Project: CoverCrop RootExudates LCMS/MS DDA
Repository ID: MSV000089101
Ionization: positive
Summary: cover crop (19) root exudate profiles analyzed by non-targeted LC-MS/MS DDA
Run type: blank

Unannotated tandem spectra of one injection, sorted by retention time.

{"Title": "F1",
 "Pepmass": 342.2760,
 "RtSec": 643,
 "data": [[81.0766, 18], [93.0737, 16], [120.0871, 12], [135.0432, 10], [145.0325, 15], [151.9075, 9], [152.0622, 12], [155.9971, 10], [163.1438, 17], [173.1227, 12], [175.1512, 19], [180.9822, 9], [181.0703, 18], [193.1203, 10], [195.1148, 10], [213.0565, 15], [216.1083, 15], [219.0244, 10], [240.1339, 10], [241.0791, 11], [272.1035, 9], [300.2302, 9], [300.2417, 14], [301.0810, 100], [301.1423, 17], [302.0954, 16], [302.1511, 15], [335.9482, 15]]}

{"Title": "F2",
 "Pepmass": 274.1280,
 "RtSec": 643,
 "data": [[93.0674, 38], [118.0679, 39], [134.0584, 62], [135.1137, 30], [142.0250, 39], [177.0757, 33], [183.0622, 52], [199.0337, 44], [203.1776, 28], [204.0836, 30], [230.1131, 63], [231.1132, 32], [242.1097, 32], [244.1125, 33], [245.1131, 33], [245.1236, 100], [246.0498, 49], [256.2652, 82], [258.1241, 28], [259.1074, 39], [259.1361, 93], [259.1477, 52], [272.1381, 35]]}

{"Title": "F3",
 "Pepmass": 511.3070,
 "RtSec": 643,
 "data": [[89.0602, 23], [133.0849, 53], [133.0990, 24], [143.1145, 28], [184.0759, 23], [217.0052, 26], [224.1733, 22], [234.1637, 45], [283.1746, 53], [294.2887, 31], [303.2257, 36], [327.2271, 24], [327.6542, 100], [329.1258, 42], [339.2358, 35], [348.8192, 27], [352.0558, 28], [357.7007, 43], [368.2943, 23], [369.1646, 26], [397.2392, 23], [423.2668, 25], [430.2589, 25], [431.2558, 24], [462.0296, 28], [468.3124, 23], [469.2675, 23], [471.2674, 27]]}

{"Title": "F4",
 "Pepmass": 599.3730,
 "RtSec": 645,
 "data": [[89.0634, 65], [112.1121, 47], [133.0833, 33], [136.0705, 35], [163.0705, 33], [200.8608, 42], [215.0625, 37], [243.1545, 32], [296.2568, 63], [353.0480, 35], [381.1567, 42], [403.9925, 100], [412.9825, 33], [429.2048, 33], [431.1671, 49], [431.2708, 39], [441.2726, 37], [443.1399, 32], [446.2948, 39], [456.0146, 35], [467.1408, 54], [472.9711, 35], [483.9321, 35], [517.2366, 49], [519.0821, 77], [541.2935, 42], [559.1376, 37], [563.2410, 44]]}

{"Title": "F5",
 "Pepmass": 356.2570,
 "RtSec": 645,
 "data": [[135.0797, 55], [144.9734, 53], [166.8810, 50], [177.0901, 79], [184.8843, 87], [199.0132, 47], [201.1118, 63], [208.1070, 79], [229.1347, 61], [255.8616, 53], [256.2123, 47], [256.8754, 50], [256.9854, 58], [258.1833, 55], [272.9893, 58], [300.1924, 100], [315.2672, 53], [316.2751, 55]]}

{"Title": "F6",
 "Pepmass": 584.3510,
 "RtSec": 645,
 "data": [[101.0573, 46], [103.0404, 100], [233.0845, 46], [244.0668, 34], [254.0794, 32], [257.1207, 79], [268.8642, 32], [288.9651, 34], [302.2167, 45], [307.2568, 46], [325.3020, 39], [341.1992, 36], [348.2694, 36], [389.2167, 61], [425.1169, 32], [430.4037, 32], [447.2687, 91], [451.3118, 34], [458.2432, 32], [467.3012, 43], [484.1975, 38], [527.9969, 38], [539.3589, 34], [547.2270, 36], [548.3372, 43]]}

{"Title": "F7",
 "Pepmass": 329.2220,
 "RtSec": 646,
 "data": [[95.0853, 55], [119.0891, 41], [122.0982, 41], [123.1116, 43], [123.1210, 75], [149.0776, 36], [149.0842, 50], [165.1166, 61], [168.9862, 43], [195.0319, 43], [209.1157, 64], [213.1017, 43], [237.1124, 45], [250.0806, 89], [256.0481, 55], [259.8285, 43], [269.1819, 45], [270.2234, 61], [277.1741, 55], [282.1413, 59], [287.2274, 77], [288.2224, 41], [289.1616, 68], [289.2627, 100], [297.7468, 43], [312.1732, 48], [322.3413, 86]]}

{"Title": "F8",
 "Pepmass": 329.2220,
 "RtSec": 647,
 "data": [[94.0701, 45], [118.9164, 52], [119.0186, 57], [130.0431, 45], [201.0958, 48], [202.9476, 57], [204.1866, 91], [205.1451, 48], [207.0631, 41], [213.0559, 48], [217.1709, 48], [228.1531, 100], [237.1248, 55], [256.1683, 45], [268.1779, 84], [272.2339, 41], [286.1487, 45], [288.2769, 52], [289.1074, 70], [289.1516, 57], [289.2655, 48], [289.2807, 52], [289.2945, 48]]}

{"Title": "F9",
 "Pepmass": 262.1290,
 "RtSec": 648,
 "data": [[107.0873, 34], [115.0560, 61], [120.0884, 29], [128.0605, 32], [137.0601, 39], [139.0373, 31], [141.0660, 45], [143.0864, 34], [144.0834, 37], [149.0665, 99], [161.0662, 32], [170.0997, 34], [179.8700, 39], [206.1027, 89], [207.0544, 39], [208.1155, 37], [221.1153, 29], [235.0606, 58], [246.1145, 44], [246.1263, 31], [247.1203, 77], [247.1302, 100], [257.0492, 31], [259.0729, 39]]}

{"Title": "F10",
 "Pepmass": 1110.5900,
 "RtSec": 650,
 "data": [[463.3464, 35], [612.2896, 37], [627.0760, 43], [671.7355, 37], [748.3732, 37], [769.3146, 35], [891.0054, 49], [904.8486, 47], [941.4530, 59], [972.6088, 41], [1004.7078, 37], [1027.8267, 71], [1029.9794, 94], [1046.8265, 92], [1069.4707, 57], [1071.5691, 100]]}

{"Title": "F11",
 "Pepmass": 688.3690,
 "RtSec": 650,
 "data": [[133.0825, 29], [243.1055, 30], [281.0778, 52], [384.0057, 65], [385.1580, 29], [386.1768, 38], [400.8526, 30], [441.2034, 75], [474.7903, 100], [503.3076, 38], [525.3250, 37], [561.0518, 29], [564.7855, 32], [607.2540, 52], [621.3970, 29], [626.2899, 32], [626.7209, 52], [630.2723, 29], [643.4092, 43], [645.2408, 51], [661.0327, 46], [661.4120, 29]]}

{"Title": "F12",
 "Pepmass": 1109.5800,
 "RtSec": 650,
 "data": [[140.0633, 5], [303.1591, 8], [507.2175, 4], [635.2888, 4], [650.2997, 5], [747.3558, 10], [747.3976, 4], [770.5483, 4], [807.3024, 4], [840.2101, 6], [877.9570, 4], [965.9218, 4], [1048.8917, 6], [1068.4441, 4], [1070.1522, 4], [1105.6449, 15], [1109.5786, 100]]}

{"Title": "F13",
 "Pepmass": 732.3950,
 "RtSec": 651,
 "data": [[89.0615, 7], [137.0589, 6], [198.0625, 9], [219.0893, 16], [325.8529, 16], [370.1589, 6], [385.1736, 6], [385.1916, 7], [401.1533, 8], [402.1662, 15], [434.9099, 13], [467.1371, 6], [489.1270, 6], [555.1967, 6], [563.5152, 16], [588.2905, 12], [607.8615, 6], [614.5450, 8], [628.6699, 6], [634.0546, 7], [642.4028, 7], [688.5198, 8], [692.4517, 6], [696.5081, 9], [719.9002, 7], [721.3153, 7], [723.3999, 13], [732.3974, 100]]}

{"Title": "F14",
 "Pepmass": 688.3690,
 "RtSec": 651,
 "data": [[105.0260, 41], [133.0830, 100], [271.1121, 43], [289.1225, 67], [303.2010, 41], [322.2246, 52], [322.8831, 67], [323.1913, 72], [351.1864, 57], [353.2298, 54], [372.2318, 39], [386.1970, 100], [401.1717, 48], [435.0311, 41], [438.8280, 54], [442.2329, 39], [449.2325, 48], [508.1816, 50], [543.3531, 74], [547.4805, 74], [569.0195, 59], [583.3422, 57], [602.1592, 52], [630.2729, 65], [647.4377, 93], [670.2341, 50], [674.8765, 46], [679.8991, 80]]}

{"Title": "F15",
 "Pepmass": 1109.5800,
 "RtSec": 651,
 "data": [[251.1343, 50], [620.3273, 31], [648.0378, 28], [665.4945, 28], [701.4217, 52], [716.3821, 30], [747.3864, 88], [843.9826, 56], [862.1328, 77], [913.2716, 52], [932.4188, 28], [961.4686, 34], [996.0157, 31], [1029.1807, 100], [1042.4622, 42], [1053.5424, 28], [1065.5052, 30], [1087.8009, 53], [1092.1370, 30]]}

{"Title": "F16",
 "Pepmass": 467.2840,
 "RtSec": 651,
 "data": [[385.1785, 100], [386.1825, 18]]}

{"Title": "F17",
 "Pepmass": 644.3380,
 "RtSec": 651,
 "data": [[133.0849, 43], [133.0968, 100], [178.1160, 70], [200.9652, 43], [265.1127, 38], [280.1636, 38], [281.2080, 38], [321.1886, 53], [335.2312, 77], [353.1717, 45], [353.2348, 89], [359.2194, 98], [385.1785, 81], [386.1873, 45], [445.2557, 38], [450.9132, 40], [460.2834, 49], [482.2171, 40], [501.9349, 47], [515.1044, 47], [524.2784, 62], [548.5367, 51], [594.9815, 47], [599.3330, 51], [605.1888, 38], [623.8666, 43], [626.3746, 40], [626.4587, 47]]}

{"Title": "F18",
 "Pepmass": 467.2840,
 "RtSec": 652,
 "data": [[385.1799, 100], [386.1822, 18]]}

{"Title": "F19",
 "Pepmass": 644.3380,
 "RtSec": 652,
 "data": [[108.0604, 46], [157.1268, 28], [190.1163, 31], [215.1199, 65], [216.1322, 46], [239.1511, 26], [286.2509, 41], [303.1316, 29], [317.2071, 28], [354.1695, 28], [437.1503, 34], [439.5268, 29], [444.1473, 100], [451.4551, 31], [458.2764, 32], [460.2932, 37], [465.3055, 31], [486.2616, 28], [524.6547, 28], [526.4238, 50], [559.0366, 32], [581.1771, 35], [592.3297, 47], [592.8914, 79], [623.3709, 43], [627.3871, 28], [628.2767, 29], [631.3804, 37]]}

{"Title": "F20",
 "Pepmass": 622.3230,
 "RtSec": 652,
 "data": [[95.0967, 98], [142.0877, 57], [162.0686, 71], [189.1283, 50], [199.0980, 55], [230.1007, 57], [309.1943, 64], [311.1557, 50], [317.1150, 55], [331.8335, 60], [361.6768, 48], [385.1832, 60], [413.2687, 52], [421.1590, 100], [424.1842, 64], [425.1619, 62], [426.1813, 57], [429.3213, 57], [446.0287, 55], [458.2367, 48], [458.9449, 52], [480.2250, 52], [487.8548, 67], [488.1978, 57], [499.0404, 79], [562.7942, 90], [581.3178, 69], [589.2262, 88]]}

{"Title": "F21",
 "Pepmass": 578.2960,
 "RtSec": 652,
 "data": [[59.0549, 40], [139.1150, 61], [145.1138, 36], [210.0704, 46], [262.9436, 40], [297.2928, 36], [341.0504, 26], [370.2484, 41], [385.0954, 43], [385.1703, 100], [385.1873, 57], [391.2207, 26], [397.2445, 53], [401.1656, 26], [401.2750, 29], [416.1594, 26], [420.2455, 33], [445.1375, 26], [455.8141, 26], [478.8011, 27], [485.7420, 36], [496.9444, 36], [500.7293, 47], [515.2443, 47], [534.3430, 34], [534.4018, 43], [536.2558, 33], [542.4617, 33]]}

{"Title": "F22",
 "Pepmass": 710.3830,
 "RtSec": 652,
 "data": [[245.1875, 18], [261.2492, 9], [265.0930, 13], [271.1441, 11], [301.1752, 10], [315.1679, 11], [349.0657, 10], [385.1780, 9], [386.1923, 17], [395.3470, 10], [443.1615, 9], [453.1653, 10], [456.1092, 10], [464.2444, 18], [475.9874, 9], [478.9267, 15], [501.0999, 10], [508.7914, 14], [526.3571, 14], [590.3212, 13], [609.0886, 12], [611.1752, 15], [612.4971, 11], [618.7986, 9], [641.3910, 14], [669.0762, 9], [692.4548, 11], [710.3910, 100]]}

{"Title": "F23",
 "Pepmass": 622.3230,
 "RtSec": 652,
 "data": [[129.0654, 57], [191.0874, 65], [250.1187, 54], [275.1527, 62], [276.8012, 51], [284.1911, 49], [312.0128, 65], [322.2221, 59], [331.1791, 57], [336.3262, 51], [345.9738, 51], [382.1918, 54], [383.3354, 70], [385.1762, 100], [386.1917, 95], [416.2748, 59], [418.0862, 65], [447.4089, 68], [459.2298, 76], [473.9368, 62], [481.3817, 97], [494.2400, 68], [500.0601, 65], [518.2811, 59], [522.3000, 54], [569.8193, 100], [577.2640, 54], [582.2591, 54]]}

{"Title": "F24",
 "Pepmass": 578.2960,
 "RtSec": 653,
 "data": [[135.0833, 24], [206.0977, 24], [213.0847, 40], [227.1159, 33], [231.1079, 29], [243.0321, 27], [324.2311, 27], [348.2227, 25], [357.2302, 24], [361.1840, 24], [369.9727, 24], [374.1752, 25], [385.1859, 26], [388.1892, 52], [388.2601, 32], [403.1617, 100], [426.0497, 31], [443.1326, 42], [449.9550, 25], [451.2144, 25], [454.3083, 32], [480.2582, 27], [497.0769, 100], [517.1654, 24], [526.2748, 24], [533.3058, 29], [550.9775, 26], [567.5046, 23]]}

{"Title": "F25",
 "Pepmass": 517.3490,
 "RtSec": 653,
 "data": [[145.1032, 36], [218.0703, 31], [222.1418, 31], [229.0418, 36], [237.0083, 49], [243.0407, 31], [252.1158, 45], [272.1540, 31], [285.0911, 37], [290.1888, 48], [394.1306, 58], [394.1473, 98], [395.1286, 40], [395.1444, 59], [413.1500, 40], [433.0815, 37], [435.1748, 74], [436.1289, 70], [436.1530, 65], [436.1642, 100], [436.1795, 38], [437.1621, 42], [454.7613, 46], [465.4931, 36], [466.3184, 59], [478.2813, 33], [490.2763, 37], [498.2339, 36]]}

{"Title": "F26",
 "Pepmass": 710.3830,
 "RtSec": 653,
 "data": [[221.0875, 5], [345.2282, 4], [385.1789, 5], [444.3351, 4], [481.2049, 6], [493.2458, 4], [494.1299, 4], [522.1884, 8], [528.3587, 5], [543.2859, 4], [550.0863, 4], [553.0111, 8], [613.5278, 7], [627.4145, 6], [650.3970, 4], [661.8524, 4], [669.2879, 4], [676.3114, 11], [686.5292, 7], [692.3471, 5], [710.3863, 100]]}

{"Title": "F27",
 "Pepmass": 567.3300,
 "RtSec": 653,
 "data": [[95.0848, 54], [128.0809, 52], [166.9232, 46], [201.1624, 59], [237.1277, 61], [288.1066, 41], [297.0453, 67], [325.1732, 65], [339.2129, 50], [341.1726, 46], [357.3668, 43], [374.1738, 48], [382.2214, 54], [385.1847, 100], [386.1835, 72], [404.2246, 43], [407.0840, 63], [417.0004, 85], [419.2791, 57], [455.2821, 52], [462.3135, 54], [468.9580, 46], [485.1120, 65], [485.1448, 52], [487.1055, 59], [505.9484, 43], [525.3074, 48], [527.3043, 52]]}

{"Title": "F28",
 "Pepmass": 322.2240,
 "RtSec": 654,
 "data": [[67.0564, 14], [93.0294, 10], [105.0728, 7], [107.0718, 6], [107.0866, 6], [109.1002, 6], [110.9806, 7], [149.1362, 22], [151.1508, 9], [154.0666, 9], [160.0745, 6], [161.1108, 6], [161.1334, 7], [189.1623, 6], [189.1697, 9], [200.2031, 100], [206.1196, 13], [264.1900, 6], [265.0235, 15], [266.1697, 8], [277.0913, 6], [280.2176, 7], [281.2178, 10], [282.2870, 6], [305.1304, 7], [305.1472, 6], [305.1863, 6], [306.2156, 8]]}

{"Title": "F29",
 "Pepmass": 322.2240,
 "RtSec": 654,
 "data": [[88.0841, 41], [95.0838, 9], [97.1025, 13], [101.0408, 10], [122.9811, 10], [123.1139, 8], [134.0936, 10], [139.1169, 8], [147.1233, 9], [161.1363, 9], [171.1205, 8], [177.0461, 13], [177.1601, 16], [187.0770, 16], [191.1483, 8], [193.1026, 12], [200.2038, 100], [210.1279, 13], [251.1364, 8], [260.2055, 16], [266.0889, 14], [278.1133, 8], [281.0526, 32], [281.2612, 9], [282.2752, 32], [294.2083, 19], [304.1731, 11], [322.2239, 38]]}

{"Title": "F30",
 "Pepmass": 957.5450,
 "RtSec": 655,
 "data": [[375.2592, 59], [497.7690, 56], [512.2426, 84], [597.1414, 78], [680.2467, 59], [716.8076, 56], [722.9057, 91], [760.0262, 59], [804.3983, 81], [820.4907, 100], [832.7610, 56], [926.4969, 59], [935.5261, 72], [942.0533, 75]]}

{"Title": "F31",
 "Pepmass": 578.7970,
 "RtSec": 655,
 "data": [[196.1469, 65], [200.0940, 41], [230.1140, 39], [265.1721, 69], [274.8676, 37], [301.0688, 75], [301.0815, 37], [303.0467, 41], [339.0653, 43], [343.2633, 49], [349.1335, 43], [353.1421, 41], [382.9713, 51], [385.1736, 39], [387.0501, 45], [439.2364, 90], [439.3390, 41], [444.1387, 43], [469.2493, 51], [479.1837, 71], [479.2579, 77], [498.1997, 37], [503.3358, 77], [522.2380, 39], [526.3126, 65], [554.6814, 100], [564.7787, 43], [568.5357, 39]]}

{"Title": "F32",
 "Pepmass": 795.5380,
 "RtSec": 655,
 "data": [[168.1155, 3], [189.0973, 2], [201.0841, 2], [210.1139, 3], [316.1905, 2], [383.1837, 2], [385.1787, 2], [430.8960, 2], [481.3215, 5], [487.3891, 2], [491.2031, 2], [525.2201, 2], [538.3553, 2], [544.3754, 3], [559.1568, 2], [567.0821, 2], [593.2280, 2], [605.2374, 2], [678.4005, 3], [681.3337, 4], [690.2759, 2], [694.9466, 2], [708.2311, 4], [714.9613, 8], [731.4089, 2], [753.4537, 3], [787.6718, 3], [795.5446, 100]]}

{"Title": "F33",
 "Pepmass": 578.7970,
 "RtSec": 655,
 "data": [[113.1253, 32], [116.0684, 40], [132.9855, 32], [153.0907, 34], [179.0817, 71], [179.0916, 29], [183.1077, 34], [231.0109, 34], [301.0681, 32], [347.1684, 29], [350.1591, 58], [384.8356, 37], [385.1996, 37], [397.1703, 31], [414.7832, 29], [435.2643, 55], [447.2667, 29], [488.4067, 31], [497.3428, 63], [514.1738, 81], [526.2967, 100], [538.7949, 35], [561.2707, 32]]}

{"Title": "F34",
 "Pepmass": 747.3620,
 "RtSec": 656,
 "data": [[117.0880, 2], [133.0937, 8], [177.1190, 6], [179.1126, 2], [194.1100, 2], [221.1454, 3], [310.2012, 3], [311.2110, 3], [378.2973, 3], [384.2334, 6], [385.1812, 37], [386.1807, 6], [386.1941, 2], [493.7887, 2], [530.2694, 2], [544.2200, 3], [545.1191, 2], [548.3419, 2], [549.3352, 6], [549.3518, 5], [582.5016, 4], [623.0315, 4], [632.2331, 4], [663.3210, 2], [666.4227, 3], [689.3165, 2], [702.4860, 2], [747.3698, 100]]}

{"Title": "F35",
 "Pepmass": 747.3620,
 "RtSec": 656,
 "data": [[89.0648, 3], [97.0702, 3], [109.1008, 6], [114.0921, 4], [133.0726, 4], [168.0618, 3], [177.1105, 9], [385.1670, 21], [385.1888, 30], [436.3188, 4], [467.3109, 4], [484.3169, 4], [487.1079, 4], [501.2471, 4], [511.8785, 5], [522.7987, 3], [547.3353, 4], [549.3235, 4], [580.2698, 4], [607.4590, 3], [663.3327, 4], [663.4750, 8], [665.3677, 4], [665.4138, 7], [665.4645, 3], [666.4109, 4], [731.3038, 5], [747.3647, 100]]}

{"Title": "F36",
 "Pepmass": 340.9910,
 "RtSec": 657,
 "data": [[60.0821, 16], [75.0288, 17], [83.0516, 29], [93.0775, 21], [95.0838, 21], [105.0696, 42], [112.1217, 22], [120.0560, 21], [123.0420, 16], [133.0998, 19], [133.1407, 16], [171.0089, 27], [181.1060, 18], [200.1133, 32], [207.0876, 17], [219.0220, 18], [229.1060, 21], [238.2113, 16], [258.9992, 16], [282.0609, 33], [283.0425, 16], [284.0486, 16], [297.1617, 25], [301.0760, 100], [322.2279, 54], [323.1893, 17]]}

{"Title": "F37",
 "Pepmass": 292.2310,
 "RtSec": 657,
 "data": [[62.0093, 25], [91.0513, 25], [119.0910, 50], [121.0990, 40], [125.0637, 90], [126.1200, 24], [134.0943, 26], [152.0677, 30], [152.1016, 32], [179.0925, 39], [197.0469, 30], [204.1795, 30], [206.9812, 26], [207.0334, 30], [214.0255, 24], [214.7924, 27], [220.1099, 24], [221.1208, 26], [232.0737, 27], [234.0951, 24], [234.1138, 24], [234.1839, 24], [235.0100, 24], [236.0118, 39], [243.0207, 100], [244.0309, 43], [249.1495, 25], [250.1647, 25]]}

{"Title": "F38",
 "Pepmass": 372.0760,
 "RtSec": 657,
 "data": [[73.0501, 34], [91.0532, 6], [97.1001, 6], [197.1507, 9], [219.9880, 6], [224.0703, 7], [230.1672, 12], [233.8360, 7], [251.9723, 13], [254.8768, 8], [262.0031, 7], [266.9979, 100], [267.0153, 33], [267.9952, 30], [268.0097, 44], [269.0001, 32], [269.0159, 7], [282.0571, 17], [283.0468, 8], [292.1404, 7], [313.1885, 7], [332.1854, 6], [340.0443, 7], [343.0990, 8], [350.1618, 10], [355.0800, 62], [356.2151, 12], [356.2266, 10]]}

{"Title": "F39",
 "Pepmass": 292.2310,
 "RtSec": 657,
 "data": [[55.0590, 86], [79.0553, 45], [84.0512, 57], [91.0570, 88], [110.1058, 53], [124.0542, 51], [124.0810, 55], [133.0139, 41], [147.0837, 65], [149.1324, 45], [161.0957, 45], [177.0233, 65], [201.0441, 41], [222.1286, 41], [222.9515, 53], [234.1255, 45], [234.9996, 49], [235.1441, 59], [243.0321, 43], [244.1346, 59], [247.0698, 43], [249.1340, 49], [250.0841, 67], [251.0497, 61], [251.1901, 100], [251.9717, 51], [277.0916, 53], [282.0500, 53]]}

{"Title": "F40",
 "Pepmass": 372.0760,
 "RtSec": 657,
 "data": [[73.0487, 27], [74.0528, 7], [80.9459, 7], [131.0502, 6], [147.0838, 6], [149.1320, 6], [175.1242, 9], [183.1720, 6], [194.9638, 6], [250.9722, 7], [255.0658, 7], [258.1608, 6], [265.0346, 14], [267.0010, 100], [267.9949, 72], [268.0088, 46], [268.9750, 6], [268.9958, 60], [269.0110, 11], [269.9818, 8], [283.0513, 12], [283.0738, 19], [295.1503, 6], [312.2389, 12], [315.1844, 6], [331.2616, 12], [354.2685, 6], [355.0785, 12]]}

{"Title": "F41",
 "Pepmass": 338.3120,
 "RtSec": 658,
 "data": [[79.0587, 4], [100.0753, 6], [109.1007, 7], [110.9772, 6], [111.0760, 3], [114.0949, 6], [121.1148, 6], [123.0480, 4], [125.1023, 3], [149.1367, 3], [184.2110, 5], [207.0307, 4], [209.0823, 4], [209.0902, 6], [211.0632, 3], [223.1008, 4], [239.0908, 6], [248.9769, 5], [265.0264, 17], [265.0820, 4], [266.0221, 19], [281.0519, 100], [282.0572, 20], [283.0442, 7], [288.9603, 5], [322.1436, 4], [322.1680, 9], [322.1855, 13]]}

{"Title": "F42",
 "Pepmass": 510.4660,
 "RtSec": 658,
 "data": [[81.0644, 13], [89.0651, 15], [219.2209, 10], [228.2395, 20], [235.1794, 19], [256.2599, 100], [256.2733, 63], [257.2623, 38], [273.1495, 10], [274.2733, 20], [281.2495, 68], [309.2857, 70], [338.7473, 21], [347.7524, 15], [367.2106, 13], [383.2007, 11], [385.1756, 57], [386.1885, 25], [386.9538, 11], [387.1936, 13], [387.2906, 11], [389.2242, 21], [391.2234, 11], [423.2470, 13], [464.3003, 21], [469.2612, 11], [477.1573, 12], [492.3033, 13]]}

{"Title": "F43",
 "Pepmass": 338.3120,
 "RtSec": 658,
 "data": [[72.0923, 6], [95.0888, 5], [97.1007, 13], [109.0220, 5], [112.1112, 12], [116.0531, 9], [121.1048, 10], [128.0877, 5], [193.1318, 10], [205.2088, 9], [226.0375, 5], [249.1416, 7], [250.9815, 11], [251.0999, 7], [265.0196, 25], [265.0315, 17], [266.0262, 15], [266.1185, 9], [267.0320, 6], [269.1995, 6], [279.0905, 5], [279.2375, 15], [281.0526, 100], [282.0532, 39], [283.0482, 9], [297.1931, 9], [311.0900, 5], [321.1636, 9]]}

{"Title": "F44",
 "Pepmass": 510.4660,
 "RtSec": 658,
 "data": [[89.0625, 4], [102.0919, 4], [121.1004, 9], [144.9270, 5], [219.2153, 9], [239.0764, 10], [256.2694, 100], [257.2749, 7], [275.8779, 8], [281.2455, 33], [281.2564, 16], [284.1907, 4], [309.2854, 11], [316.7919, 5], [343.2385, 4], [344.6745, 5], [349.1618, 5], [383.1912, 4], [383.2384, 4], [385.1810, 41], [386.1692, 4], [386.1925, 7], [391.0869, 4], [391.2234, 4], [419.9310, 5], [422.0175, 5], [492.2957, 4], [502.2505, 4]]}

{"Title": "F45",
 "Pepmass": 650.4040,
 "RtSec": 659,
 "data": [[225.0273, 10], [259.0672, 7], [282.2192, 7], [352.1456, 9], [371.1727, 11], [398.1588, 9], [401.1956, 6], [419.1450, 6], [447.3095, 7], [453.7023, 6], [470.1721, 8], [479.2683, 6], [488.0077, 8], [493.2870, 9], [506.1576, 6], [510.4867, 18], [528.1094, 7], [552.4171, 10], [565.4200, 7], [566.1664, 8], [574.1377, 8], [589.3027, 7], [590.8698, 7], [607.2698, 7], [612.2790, 12], [619.3539, 12], [631.2457, 12], [650.4045, 100]]}

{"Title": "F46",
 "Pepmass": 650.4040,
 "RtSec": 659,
 "data": [[89.0660, 65], [191.1077, 25], [263.0849, 25], [275.1878, 33], [277.1125, 42], [342.2139, 29], [347.1422, 36], [372.1607, 25], [381.0753, 44], [385.1801, 57], [386.1866, 25], [438.1606, 30], [438.1755, 100], [510.4581, 32], [527.9411, 42], [528.0990, 28], [542.1324, 79], [542.3223, 37], [593.0610, 25], [601.3874, 28], [609.3262, 57], [615.3863, 42], [620.5084, 26], [632.3870, 25], [632.4249, 28], [633.4591, 29], [638.1420, 25], [638.3633, 33]]}

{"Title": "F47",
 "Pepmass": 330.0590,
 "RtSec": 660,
 "data": [[67.0547, 36], [95.0828, 11], [105.0714, 11], [106.0387, 22], [107.0521, 14], [121.0655, 27], [122.1050, 14], [130.0806, 12], [135.0820, 11], [163.0400, 11], [166.9814, 11], [166.9885, 12], [168.9991, 19], [187.1153, 17], [188.9604, 11], [200.1404, 11], [203.1913, 15], [205.0903, 11], [208.9679, 26], [230.1653, 17], [242.0769, 12], [270.9612, 27], [271.1480, 12], [274.0401, 100], [275.0497, 21], [289.1518, 11]]}

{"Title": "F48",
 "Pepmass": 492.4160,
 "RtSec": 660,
 "data": [[80.9478, 28], [119.0873, 27], [130.0601, 25], [131.0818, 37], [152.0596, 23], [159.0846, 26], [175.0631, 26], [234.1886, 22], [268.1958, 25], [276.0030, 22], [277.1065, 26], [288.1300, 32], [336.1936, 22], [354.0078, 25], [357.2089, 36], [385.1720, 25], [385.1857, 30], [393.1252, 100], [394.2253, 32], [405.2169, 30], [424.2399, 22], [428.2867, 22], [451.1660, 25], [452.2262, 26], [452.2795, 31], [475.1859, 53], [475.3006, 28]]}

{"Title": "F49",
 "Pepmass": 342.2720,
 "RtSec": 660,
 "data": [[89.0272, 31], [103.0601, 21], [105.0753, 24], [130.0510, 27], [158.9673, 27], [161.0324, 20], [163.1462, 20], [163.1572, 76], [164.1115, 38], [173.1289, 20], [174.1520, 48], [175.9726, 20], [208.0972, 20], [208.9985, 22], [209.0767, 21], [245.0820, 21], [248.1044, 35], [249.1721, 20], [267.0132, 44], [269.1267, 20], [279.1592, 27], [284.1319, 20], [298.1070, 27], [301.0697, 21], [301.0801, 26], [301.2479, 29], [302.2491, 74], [342.2769, 100]]}

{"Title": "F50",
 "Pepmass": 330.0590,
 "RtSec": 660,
 "data": [[77.0414, 16], [121.0634, 14], [134.1016, 18], [135.0853, 36], [149.0955, 35], [158.0875, 13], [162.0883, 14], [164.0526, 14], [166.9867, 20], [174.1264, 14], [177.0831, 16], [189.0913, 19], [191.0872, 15], [214.2176, 18], [217.1085, 18], [219.1190, 14], [220.1079, 19], [233.0950, 13], [241.1412, 13], [243.1383, 15], [273.0789, 14], [274.0451, 100], [288.2368, 22], [289.1349, 32], [289.2732, 51], [290.2820, 23], [313.0461, 14], [315.1354, 15]]}

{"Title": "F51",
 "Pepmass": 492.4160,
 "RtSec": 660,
 "data": [[153.0949, 34], [170.0533, 49], [188.1026, 38], [189.1799, 64], [221.0650, 38], [238.1781, 38], [246.1708, 53], [261.1542, 45], [277.1087, 100], [299.0040, 38], [303.2332, 70], [363.1827, 51], [364.1811, 38], [366.0898, 47], [366.2024, 36], [367.0832, 47], [385.1640, 60], [401.3117, 36], [408.0733, 47], [413.7810, 58], [424.2302, 40], [431.3248, 62], [433.3428, 36], [435.2595, 38], [437.2404, 43], [442.2861, 36], [451.2657, 81], [453.3043, 36]]}
